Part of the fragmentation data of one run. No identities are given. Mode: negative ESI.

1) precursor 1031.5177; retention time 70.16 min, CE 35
mz: [1013.632,929.682,564.219,306.958,901.002,305.907,601.199,715.906,699.567,700.550,985.906,942.903,675.006,913.428,545.058,887.842,953.120,883.289,993.472,987.350,318.826,1011.129]
intensity: [100,54,54,51,43,40,36,36,35,34,34,28,26,18,17,16,16,15,13,13,13,9]

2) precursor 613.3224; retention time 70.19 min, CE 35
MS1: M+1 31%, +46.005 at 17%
mz: [596.338,595.725,570.503,360.303,447.211,211.115,448.275,212.252,359.408,183.200]
intensity: [100,5,4,4,2,2,2,2,1,1]

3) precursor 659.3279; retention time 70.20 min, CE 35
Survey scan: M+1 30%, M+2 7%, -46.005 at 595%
mz: [556.875,616.648,596.470,576.083,595.837,522.231,614.293,657.288,624.091,495.823,567.451,642.428,638.314,575.093,640.185,348.181,513.679,444.352,615.735,641.031,641.773,645.167,572.555,643.159]
intensity: [100,89,82,69,61,59,59,55,42,42,38,35,32,28,25,23,18,18,16,16,14,14,13,10]

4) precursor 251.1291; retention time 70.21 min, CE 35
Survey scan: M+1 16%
mz: [111.981,112.938,233.140,193.059,207.091,153.031,189.142,178.950,208.989,160.869,162.972,221.067,177.174,208.041,191.012,223.275,194.078,119.108,84.932,137.069,166.871,211.182,151.049]
intensity: [100,86,33,13,9,9,8,6,5,5,5,4,4,4,4,3,3,2,2,2,2,2,1]

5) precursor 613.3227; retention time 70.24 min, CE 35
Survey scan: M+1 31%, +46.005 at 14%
mz: [596.330,570.298,360.431,211.222,448.379,359.334,378.274,212.213,518.392,604.910]
intensity: [100,4,4,2,2,1,1,1,1,1]

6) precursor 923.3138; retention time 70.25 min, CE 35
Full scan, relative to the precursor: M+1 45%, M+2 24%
mz: [727.173,781.162,905.103,875.027,501.020,838.726,836.308,875.708,457.332,741.264,714.167,583.519]
intensity: [100,11,9,9,3,2,2,2,1,1,1,1]

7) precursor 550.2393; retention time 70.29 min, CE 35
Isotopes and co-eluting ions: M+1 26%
mz: [308.130,254.061,290.202,514.134,532.168,506.114,342.138,470.273,178.992,272.094,531.406,454.410,512.233,316.296,504.150,352.192,210.113,420.201,324.352,261.325,306.284,219.970,213.988,475.487,478.368,384.053,213.039,161.979,484.264,236.127,495.862,159.182,518.570,536.465,171.009,385.300]
intensity: [100,57,43,24,16,15,15,14,13,12,12,11,8,7,7,6,6,6,5,4,4,4,4,4,4,3,3,3,3,3,3,3,3,3,2,2]

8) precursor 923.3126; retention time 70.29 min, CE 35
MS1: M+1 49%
mz: [727.186,904.984,551.218,875.308,905.602,725.315,500.996,781.245,699.626,709.400,879.087,663.393,457.229,806.032,389.386,817.004,330.302]
intensity: [100,11,6,4,3,3,3,3,2,2,1,1,1,1,1,1,1]

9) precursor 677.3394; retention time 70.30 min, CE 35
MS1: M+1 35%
mz: [632.828,658.519,612.995,631.609,645.220,659.890,421.500,549.425,618.168,600.541,415.220,526.848,574.812,585.559,439.169,449.378,547.387,407.161,607.652,255.149,591.089,513.286,563.561,630.338,505.478,588.088,643.273,593.048,601.583,387.268,515.329,568.901,283.047,619.254,531.236,590.105]
intensity: [100,41,39,29,23,20,18,18,16,14,13,13,12,12,12,10,10,10,9,9,9,8,8,8,7,7,7,7,6,6,6,6,6,5,5,5]

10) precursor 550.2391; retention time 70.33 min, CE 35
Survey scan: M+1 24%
mz: [308.042,290.074,254.117,514.197,272.021,532.377,470.281,506.324,531.281,454.193,505.201,504.035,171.088,179.179,342.064,496.329,288.109,306.151,348.105,236.161,210.075,384.024,418.159,255.132,219.951,316.333,457.333,422.445,507.473,246.215,439.295,530.128,488.292,340.259,421.250,533.239]
intensity: [100,52,50,14,14,12,11,11,8,7,7,7,7,7,7,6,6,5,5,5,4,4,4,3,3,3,2,2,2,2,2,2,2,2,2,2]

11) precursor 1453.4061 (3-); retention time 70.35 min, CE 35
mz: [1433.225,1429.022,1439.115,1295.915,1424.706,1310.222,1423.020,1943.581,1351.149,1295.281,1944.276,1285.801,1289.777,1418.757,1429.731,1965.883,1828.970,1423.821,1362.691,1427.188,1327.737,1427.894,1838.513,1851.616,1410.663,1829.895,1257.898,1328.495,1352.118,1820.391,1425.750,1300.235,1345.039,1365.420,1434.478,1860.927]
intensity: [100,91,68,67,25,23,20,18,17,17,16,14,11,11,10,10,10,9,9,8,7,7,6,5,5,5,4,4,4,4,4,4,4,3,3,3]

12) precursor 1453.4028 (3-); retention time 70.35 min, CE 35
mz: [1295.550,1432.928,1428.886,1438.830,1310.240,1944.067,1423.043,1351.021,1427.318,1424.191,1828.946,1965.703,1285.448,1425.032,1943.286,1433.673,1289.678,1327.965,1418.497,1286.150,1851.276,1838.222,1362.670,1365.658,1300.112,1340.827,1578.949,1304.043,1813.901,1110.155,1356.557,1417.290,1593.930,1409.565,1257.721,1209.607]
intensity: [100,98,89,47,39,26,22,19,16,16,14,14,12,11,11,11,9,9,9,8,8,7,7,6,5,5,5,4,4,4,4,4,4,4,3,3]

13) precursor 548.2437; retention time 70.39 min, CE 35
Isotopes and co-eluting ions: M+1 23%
mz: [306.171,288.105,254.142,504.263,470.249,340.144,272.062,514.248,524.885,375.220,529.535,316.335,530.298,496.001,270.049,368.432,501.420,354.202,179.030,167.023,350.297,427.318,210.101,460.404,487.796,160.063,502.343,488.458,280.172,452.305,512.244,353.262,348.314,342.707,496.701,170.970]
intensity: [100,62,51,32,14,9,9,8,7,6,5,5,5,4,4,4,3,3,3,3,3,2,2,2,2,2,2,2,2,1,1,1,1,1,1,1]

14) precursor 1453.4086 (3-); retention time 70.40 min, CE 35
mz: [1433.078,1429.054,1295.570,1438.896,1943.568,1310.141,1423.008,1424.204,1285.676,1350.868,1829.083,1427.204,1300.223,1944.369,1418.647,1965.744,1425.024,1289.449,1327.911,1362.669,1850.865,1838.093,1304.157,1966.423,1428.367,1814.014,1409.684,1279.588,1417.693,1412.933,1407.678,1284.118,1416.596,1594.011,1394.646,1410.633]
intensity: [100,90,80,48,28,27,21,19,15,13,12,10,8,8,8,8,8,7,7,6,5,5,4,4,4,4,4,3,3,3,3,3,3,3,3,3]

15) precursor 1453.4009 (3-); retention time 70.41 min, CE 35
mz: [1433.261,1429.138,1295.851,1439.006,1310.229,1943.670,1424.591,1423.569,1351.375,1944.526,1422.883,1285.914,1427.267,1432.437,1289.890,1829.068,1350.770,1327.986,1419.204,1829.868,1428.420,1965.520,1838.169,1300.276,1966.262,1425.482,1345.106,1362.451,1851.164,1356.683,1340.937,1414.318,1409.918,1363.102,1820.376,1860.216]
intensity: [100,99,92,70,26,20,19,17,14,13,13,13,13,13,12,10,9,9,9,8,8,7,7,7,7,6,6,6,5,5,5,5,4,4,4,4]

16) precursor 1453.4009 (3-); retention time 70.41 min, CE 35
mz: [1428.722,1432.644,1295.403,1438.777,1422.822,1433.304,1943.919,1310.165,1828.890,1424.083,1943.296,1285.528,1350.707,1426.913,1327.837,1965.401,1362.504,1934.453,1340.832,1418.507,1437.740,1837.780,1425.062,1289.476,1344.772,1850.807,1356.452,1593.485,1300.143,1408.138,1303.854,1652.204,1814.137,1257.215,1377.288,1966.011]
intensity: [100,72,72,35,24,22,20,18,16,16,14,14,12,11,10,10,9,8,7,7,6,5,5,5,5,5,4,4,4,4,4,4,4,4,3,3]

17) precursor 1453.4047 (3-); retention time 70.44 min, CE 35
mz: [1295.371,1432.750,1428.762,1438.803,1310.018,1943.578,1424.078,1350.822,1422.742,1289.491,1285.414,1426.861,1828.718,1327.888,1362.518,1433.560,1965.371,1418.241,1425.029,1851.028,1300.113,1829.349,1965.986,1344.920,1209.055,1431.658,1934.248,1837.792,1956.273,1413.979,1813.861,1356.560,1860.258,640.100,1355.370,1247.402]
intensity: [100,99,92,54,27,25,23,22,19,17,14,13,12,11,10,10,10,9,9,8,8,7,7,6,6,5,5,4,4,4,3,3,3,3,3,3]

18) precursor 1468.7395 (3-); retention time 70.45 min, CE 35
mz: [1439.371,1447.788,1824.375,1310.960,948.610,1115.032,1899.900]
intensity: [100,72,63,29,26,23,12]

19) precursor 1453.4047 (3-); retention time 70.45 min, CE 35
mz: [1433.390,1429.235,1295.816,1439.178,1944.125,1310.352,1425.052,1424.013,1423.156,1829.941,1966.051,1351.105,1363.001,1838.591,1432.752,1427.806,1286.225,1829.048,1290.106,1579.308,1285.587,1944.990,1328.070,1437.899,1427.128,1419.522,1418.473,1300.225,1341.278,1594.432,1351.817,1966.961,1935.101,1430.201,1860.461,1366.006]
intensity: [100,97,81,63,24,20,19,14,13,12,11,10,9,8,8,7,7,7,7,7,7,6,6,6,6,5,5,5,5,4,4,4,4,4,4,4]

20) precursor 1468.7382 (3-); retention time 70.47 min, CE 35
mz: [1311.158,1437.867,1408.076,1258.544,1989.209,785.637,1439.479,1451.787,1207.681,1440.418,1967.893]
intensity: [100,48,25,21,15,13,11,9,8,7,5]

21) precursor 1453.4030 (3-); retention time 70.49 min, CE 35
mz: [1433.370,1429.370,1295.903,1439.217,1943.981,1310.512,1423.306,1424.698,1351.315,1285.752,1944.761,1829.938,1362.683,1328.159,1425.587,1829.163,1300.351,1966.365,1427.932,1427.200,1289.681,1419.429,1594.225,1418.730,1290.304,1438.000,1257.854,1965.729,1295.135,1838.216,1428.698,1209.539,1409.978,1852.043,1304.721,1851.240]
intensity: [100,91,86,81,31,29,24,22,18,12,10,10,9,8,8,7,7,7,6,6,6,6,5,5,5,4,4,4,4,4,4,4,3,3,3,3]

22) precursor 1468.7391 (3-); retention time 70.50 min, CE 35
mz: [869.367,1444.439,1992.407,1958.429,1440.087,1417.944,1848.106,1966.655,1386.521,1425.022,1928.163,1983.104,1411.884]
intensity: [100,85,80,66,52,46,45,35,29,27,21,16,14]

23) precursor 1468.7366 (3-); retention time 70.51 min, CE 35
mz: [1309.637,1448.994,1447.598,1454.731,1292.788,1448.245,842.706,1307.965,1446.750,903.670,1298.979]
intensity: [100,97,88,84,35,32,28,26,23,23,15]

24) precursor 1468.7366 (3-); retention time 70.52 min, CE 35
mz: [1443.926,1285.971,1034.517,1393.800,1179.196,1151.533,827.588,1444.573,1427.221,1305.921,948.609,1600.481,1037.389,1284.448,1385.407,729.517,1928.785,1942.174]
intensity: [100,69,35,30,23,23,20,19,18,15,12,9,8,7,7,7,6,6]

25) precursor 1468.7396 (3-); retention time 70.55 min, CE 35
mz: [1395.316,1289.497,1290.608,1426.987,1308.881,1935.215,950.024,1451.672,1131.169,1572.444,1114.935,1987.225,845.469,1568.901,1423.898,1251.883,859.389,772.622,1964.993,1212.304,948.803]
intensity: [100,86,71,66,61,49,48,43,40,37,37,34,30,29,26,22,18,17,17,15,9]

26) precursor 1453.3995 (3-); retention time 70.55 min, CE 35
mz: [1296.265,1429.755,1433.618,1439.670,1434.221,1423.841,1945.003,1351.577,1311.022,1966.606,1425.466,1830.101,1286.569,1424.853,1427.925,1944.344,1363.299,1839.105,1310.378,1290.232,1851.902,1328.727,1419.674,1410.783,1429.120,1861.286,1830.926,1366.173,1579.942,1210.000,1396.055,1300.493,1935.852,1285.947,1413.909,1391.290]
intensity: [100,91,66,53,40,23,22,21,16,14,14,13,12,11,10,10,9,8,6,6,6,5,5,4,4,4,4,4,4,4,3,3,3,3,3,3]

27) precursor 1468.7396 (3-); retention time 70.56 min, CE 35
mz: [1445.441,1448.547,1455.164,1131.484,1685.804,1373.434,1051.483,1640.411,1434.235,827.232,1451.738,930.734,1879.526,1319.643,1964.317,1858.074,724.420,1698.814,1203.174]
intensity: [100,100,91,80,74,71,69,56,50,36,34,32,26,26,25,23,23,18,16]

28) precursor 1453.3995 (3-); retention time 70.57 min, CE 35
mz: [1432.661,1295.255,1428.571,1438.665,1943.209,1310.020,1828.758,1340.760,1422.383,1350.653,1578.372,1965.204,1416.698,1344.740,1433.513,1837.865,1412.049,1409.833,1285.455,1327.596,1424.671,1423.929,1362.306,1417.958,1289.347,1426.732,1257.367,1418.621,1208.693,971.843,1431.171,1300.455,1404.043,1189.949,1405.114,1859.847]
intensity: [100,84,65,48,23,20,13,8,8,8,7,7,7,6,6,6,6,6,6,6,5,5,5,4,4,4,4,4,4,3,3,3,3,3,3,3]

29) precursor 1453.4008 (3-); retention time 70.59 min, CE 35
mz: [1428.654,1295.291,1432.799,1438.681,1943.425,1423.890,1422.714,1309.845,1828.931,1965.304,1350.609,1327.632,1285.100,1424.764,1426.978,1418.337,1279.141,1859.805,1432.175,1354.835,1300.066,1344.633,1837.883,1362.380,1289.409,1414.086,1593.679,1296.017,1340.390,1408.069,1569.548,1704.724,1850.723,1346.573,1236.373,1437.283]
intensity: [100,100,93,51,39,39,27,25,22,19,19,19,18,15,14,11,11,11,10,10,10,9,9,8,8,8,8,7,7,6,6,5,5,5,5,5]

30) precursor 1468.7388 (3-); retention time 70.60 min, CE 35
mz: [1209.817,1449.592,1967.294,951.589,826.674,1849.452,1448.567,1151.880,1459.448,1445.303,1248.914,1311.318,810.220,1454.405,945.100,1982.566,1447.592,1443.255,1318.823,1324.149,824.623,950.809,1451.443,1944.917,1470.554,1211.063]
intensity: [100,90,41,39,34,33,32,31,31,30,21,21,21,21,20,19,17,16,14,14,11,10,10,9,8,6]

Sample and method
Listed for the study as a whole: Petroselinum crispum, blank sample
MS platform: LTQ-FT (Thermo Fisher Scientific)
Run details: treatment: greenhouse grown, 34S labeled; organism: Petroselinum crispum; cultivar: Paramount; tissue: shoot
Dataset: LC-MS analysis of parsley
Accession: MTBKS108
